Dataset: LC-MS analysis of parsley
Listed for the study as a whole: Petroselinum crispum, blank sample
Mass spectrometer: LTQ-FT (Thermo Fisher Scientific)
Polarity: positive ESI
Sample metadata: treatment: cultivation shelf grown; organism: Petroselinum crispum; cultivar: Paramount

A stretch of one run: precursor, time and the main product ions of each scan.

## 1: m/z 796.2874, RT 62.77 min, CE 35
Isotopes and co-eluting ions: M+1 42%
291.1169 [52], 469.3251 [48], 564.3387 [50], 574.3543 [180], 575.3210 [31], 592.3774 [235], 649.3714 [476], 667.3052 [999], 721.3082 [130], 778.2426 [184]

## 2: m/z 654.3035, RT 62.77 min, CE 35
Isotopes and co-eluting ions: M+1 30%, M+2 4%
200.0889 [273], 218.0553 [398], 273.1505 [241], 275.1849 [217], 316.1639 [198], 362.1696 [204], 401.1867 [364], 419.2714 [498], 636.3914 [999], 637.4692 [387]

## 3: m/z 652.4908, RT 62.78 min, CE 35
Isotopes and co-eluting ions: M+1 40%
262.2345 [589], 271.0977 [948], 272.1165 [999], 475.3788 [120], 519.1389 [245], 520.2875 [981], 588.1553 [89], 619.5843 [81], 633.2681 [117], 634.3782 [328]

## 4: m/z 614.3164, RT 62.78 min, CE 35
427.3160 [156], 452.2712 [173], 459.1712 [315], 467.2168 [473], 539.2865 [134], 564.1209 [307], 581.4881 [244], 582.4193 [235], 595.3371 [714], 596.3956 [999]

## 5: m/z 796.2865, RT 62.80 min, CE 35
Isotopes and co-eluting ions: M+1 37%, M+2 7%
291.2712 [56], 469.1973 [42], 546.3851 [42], 574.2567 [269], 575.3210 [34], 592.2368 [215], 649.3477 [388], 667.3681 [999], 721.3050 [125], 778.5709 [148]

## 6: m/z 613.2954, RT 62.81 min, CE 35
427.1617 [194], 452.4186 [170], 453.3228 [166], 459.1852 [390], 465.3541 [158], 562.1798 [148], 580.2606 [560], 581.2810 [459], 594.3295 [183], 595.1771 [999]

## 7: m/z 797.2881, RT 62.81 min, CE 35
574.2706 [183], 575.2504 [95], 592.3528 [180], 649.3742 [343], 650.4235 [175], 667.3889 [999], 668.4005 [399], 721.3416 [84], 778.3993 [135], 779.4341 [87]

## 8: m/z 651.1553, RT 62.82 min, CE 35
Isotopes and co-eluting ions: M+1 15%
262.2560 [52], 271.0682 [999], 403.2608 [23], 433.0875 [40], 501.2664 [16], 519.1891 [726], 565.1960 [67], 618.4738 [18], 632.6172 [39], 633.5272 [45]

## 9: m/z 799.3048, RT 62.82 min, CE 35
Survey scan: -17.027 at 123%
576.2627 [192], 577.3409 [179], 594.5101 [163], 595.2917 [144], 651.3713 [999], 652.3254 [892], 669.3334 [884], 670.4083 [670], 724.3728 [137], 781.4924 [153]

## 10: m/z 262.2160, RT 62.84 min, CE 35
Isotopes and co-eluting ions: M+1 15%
83.9276 [999], 95.9779 [112], 136.0823 [152], 150.0188 [149], 206.2541 [603], 218.1751 [102], 220.2349 [107], 233.1747 [178], 234.2179 [424], 244.2751 [153]

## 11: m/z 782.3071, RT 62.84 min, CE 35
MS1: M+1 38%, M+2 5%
327.2466 [133], 377.1952 [26], 455.3451 [71], 509.3826 [47], 578.2977 [75], 584.3530 [59], 635.3530 [75], 653.3908 [999], 707.4656 [26], 764.4986 [42]

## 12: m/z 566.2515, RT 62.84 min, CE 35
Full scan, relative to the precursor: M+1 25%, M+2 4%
179.0031 [95], 274.1333 [90], 275.1817 [101], 316.1812 [96], 401.2345 [259], 404.2955 [160], 419.2780 [310], 473.2931 [153], 548.3178 [999], 549.3230 [252]
